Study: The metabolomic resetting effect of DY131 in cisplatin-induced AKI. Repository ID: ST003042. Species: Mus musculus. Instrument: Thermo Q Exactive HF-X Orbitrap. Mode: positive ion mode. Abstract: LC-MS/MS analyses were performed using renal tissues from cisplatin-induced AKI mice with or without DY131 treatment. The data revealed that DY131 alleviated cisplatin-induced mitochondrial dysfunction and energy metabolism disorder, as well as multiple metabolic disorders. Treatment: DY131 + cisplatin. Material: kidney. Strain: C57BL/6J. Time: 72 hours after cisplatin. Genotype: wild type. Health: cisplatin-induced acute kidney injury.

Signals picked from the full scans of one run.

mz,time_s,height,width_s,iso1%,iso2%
225.2,604,6.3e4,4,-,-
191.2,604,5.3e4,21,-,-
276.2,604,7.1e3,7,-,-
248.1,604,5.5e3,19,-,-
537.2,605,7.6e3,12,-,-
181.0,606,1.3e5,19,-,-
121.1,606,1.7e4,32,-,-
360.1,606,1.1e4,39,-,-
256.3,607,2.4e5,9,18,-
177.1,607,6.1e4,23,-,-
157.1,607,1.4e4,16,-,-
192.1,607,7.2e3,25,-,-
252.2,608,5.9e4,56,-,-
134.1,608,2.8e4,27,-,-
315.1,608,1.3e4,64,-,-
261.1,608,6.6e3,10,-,-
386.1,609,3.0e4,56,-,-
183.1,609,1.4e4,63,-,-
402.1,609,7.6e3,46,-,-
359.1,610,6.2e4,82,-,-
288.1,610,3.2e4,59,-,-
282.2,610,8.1e3,17,-,-
201.1,610,6.3e3,28,-,-
433.3,610,6.1e3,6,-,-
366.9,610,5.7e3,8,-,-
304.9,611,5.2e3,7,-,-
223.1,612,5.8e3,21,-,-
431.2,612,4.0e3,7,-,-
432.2,613,8.0e3,39,-,-
212.2,614,3.7e4,7,-,-
80.0,614,3.1e4,6,-,-
420.3,614,5.6e3,29,-,-
330.1,615,1.1e4,54,-,-
260.2,615,6.4e3,14,-,-
256.3,616,1.1e5,4,-,-
225.2,616,4.6e4,4,-,-
334.1,616,7.5e3,30,-,-
277.1,616,3.9e3,8,-,-
265.1,617,3.0e4,23,-,-
238.2,617,2.0e4,9,-,-
